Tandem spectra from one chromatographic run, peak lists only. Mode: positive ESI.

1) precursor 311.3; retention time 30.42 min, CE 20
ions <- data.frame(mz_array = c(91.1, 311.2, 297.3),
  intensity_array = c(100, 38, 38))

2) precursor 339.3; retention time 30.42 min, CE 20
ions <- data.frame(mz_array = c(90.1),
  intensity_array = c(100))

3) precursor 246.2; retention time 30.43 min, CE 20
ions <- data.frame(mz_array = c(246.2),
  intensity_array = c(100))

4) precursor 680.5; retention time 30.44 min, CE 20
ions <- data.frame(mz_array = c(663.5, 664.5, 607.4),
  intensity_array = c(100, 53, 21))

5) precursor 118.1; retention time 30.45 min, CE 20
ions <- data.frame(mz_array = c(72.1),
  intensity_array = c(100))

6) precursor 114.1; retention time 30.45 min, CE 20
ions <- data.frame(mz_array = c(70.1, 114.1),
  intensity_array = c(100, 85))

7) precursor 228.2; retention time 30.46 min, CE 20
ions <- data.frame(mz_array = c(95.1, 109.1, 81.1, 67.1, 83.1),
  intensity_array = c(100, 59, 56, 37, 35))

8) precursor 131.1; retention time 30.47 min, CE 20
ions <- data.frame(mz_array = c(86.1),
  intensity_array = c(100))

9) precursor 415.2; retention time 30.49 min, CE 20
ions <- data.frame(mz_array = c(119.1),
  intensity_array = c(100))

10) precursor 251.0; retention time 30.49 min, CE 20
ions <- data.frame(mz_array = c(242.0, 224.0, 197.0, 251.0),
  intensity_array = c(100, 88, 71, 47))

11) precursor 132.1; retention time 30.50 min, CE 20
ions <- data.frame(mz_array = c(86.1),
  intensity_array = c(100))

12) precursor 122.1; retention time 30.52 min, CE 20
ions <- data.frame(mz_array = c(122.1),
  intensity_array = c(100))

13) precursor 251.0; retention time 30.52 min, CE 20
ions <- data.frame(mz_array = c(224.0, 242.0, 197.0, 251.0),
  intensity_array = c(100, 73, 47, 35))

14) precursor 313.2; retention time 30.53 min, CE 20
ions <- data.frame(mz_array = c(91.1, 297.3, 279.2, 149.0),
  intensity_array = c(100, 60, 35, 31))

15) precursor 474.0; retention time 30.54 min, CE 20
ions <- data.frame(mz_array = c(474.0),
  intensity_array = c(100))

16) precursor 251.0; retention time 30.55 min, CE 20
ions <- data.frame(mz_array = c(224.0, 242.0, 197.0, 251.0),
  intensity_array = c(100, 99, 71, 63))

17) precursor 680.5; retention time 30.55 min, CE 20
ions <- data.frame(mz_array = c(663.5, 664.5, 607.4, 665.5),
  intensity_array = c(100, 56, 17, 14))

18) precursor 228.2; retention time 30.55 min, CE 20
ions <- data.frame(mz_array = c(95.1, 67.1, 109.1, 69.1, 81.1),
  intensity_array = c(100, 46, 32, 27, 22))

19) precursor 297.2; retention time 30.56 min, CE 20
ions <- data.frame(mz_array = c(283.3),
  intensity_array = c(100))

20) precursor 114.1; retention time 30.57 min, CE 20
ions <- data.frame(mz_array = c(114.1),
  intensity_array = c(100))

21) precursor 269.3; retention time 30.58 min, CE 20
ions <- data.frame(mz_array = c(251.0, 224.0, 242.0, 252.0),
  intensity_array = c(100, 58, 41, 33))

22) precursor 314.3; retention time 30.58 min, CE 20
ions <- data.frame(mz_array = c(91.1, 279.2, 69.1, 297.3, 95.1),
  intensity_array = c(100, 53, 39, 38, 38))

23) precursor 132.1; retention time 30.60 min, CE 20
ions <- data.frame(mz_array = c(86.1),
  intensity_array = c(100))

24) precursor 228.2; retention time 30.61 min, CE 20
ions <- data.frame(mz_array = c(95.1, 109.1, 81.1, 83.1, 67.1),
  intensity_array = c(100, 56, 51, 38, 33))

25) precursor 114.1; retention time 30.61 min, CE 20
ions <- data.frame(mz_array = c(114.1),
  intensity_array = c(100))

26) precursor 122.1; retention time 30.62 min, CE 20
ions <- data.frame(mz_array = c(122.1),
  intensity_array = c(100))

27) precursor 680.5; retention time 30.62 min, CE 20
ions <- data.frame(mz_array = c(663.5, 664.5, 607.4, 665.5),
  intensity_array = c(100, 50, 18, 14))

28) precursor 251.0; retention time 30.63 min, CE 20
ions <- data.frame(mz_array = c(224.0, 197.0, 242.0, 251.0),
  intensity_array = c(100, 66, 64, 34))

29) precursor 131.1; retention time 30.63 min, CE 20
ions <- data.frame(mz_array = c(86.1),
  intensity_array = c(100))

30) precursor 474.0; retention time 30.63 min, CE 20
ions <- data.frame(mz_array = c(474.0, 465.0),
  intensity_array = c(100, 55))

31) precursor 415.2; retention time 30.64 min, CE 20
ions <- data.frame(mz_array = c(119.1),
  intensity_array = c(100))

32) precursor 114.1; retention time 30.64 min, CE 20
ions <- data.frame(mz_array = c(70.1),
  intensity_array = c(100))

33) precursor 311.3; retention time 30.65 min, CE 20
ions <- data.frame(mz_array = c(91.1, 311.2, 149.0),
  intensity_array = c(100, 38, 30))

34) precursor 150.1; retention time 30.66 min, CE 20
ions <- data.frame(mz_array = c(150.1),
  intensity_array = c(100))

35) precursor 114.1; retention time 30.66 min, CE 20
ions <- data.frame(mz_array = c(114.1, 70.1),
  intensity_array = c(100, 74))

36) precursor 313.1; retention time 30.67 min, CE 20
ions <- data.frame(mz_array = c(91.1, 297.3, 95.1),
  intensity_array = c(100, 62, 27))

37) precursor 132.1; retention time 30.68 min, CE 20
ions <- data.frame(mz_array = c(86.1),
  intensity_array = c(100))

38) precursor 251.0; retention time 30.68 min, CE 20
ions <- data.frame(mz_array = c(242.0, 224.0, 251.0, 197.0),
  intensity_array = c(100, 92, 54, 49))

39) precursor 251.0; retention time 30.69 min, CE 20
ions <- data.frame(mz_array = c(224.0, 242.0, 197.0, 251.0),
  intensity_array = c(100, 74, 61, 45))

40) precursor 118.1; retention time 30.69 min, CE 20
ions <- data.frame(mz_array = c(72.1),
  intensity_array = c(100))

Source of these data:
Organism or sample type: Homo sapiens
Instrument: Bruker Impact II QqTOF
Sample: material: serum; method: HILIC; SeQuant ZIC-pHILIC Column; Bruker Impact II QqTOF; clinical group: compensated NAFLD-related cirrhosis; chromatography: HILIC; SeQuant ZIC-pHILIC Column
Dataset: Cirrhosis-related metabolomics study
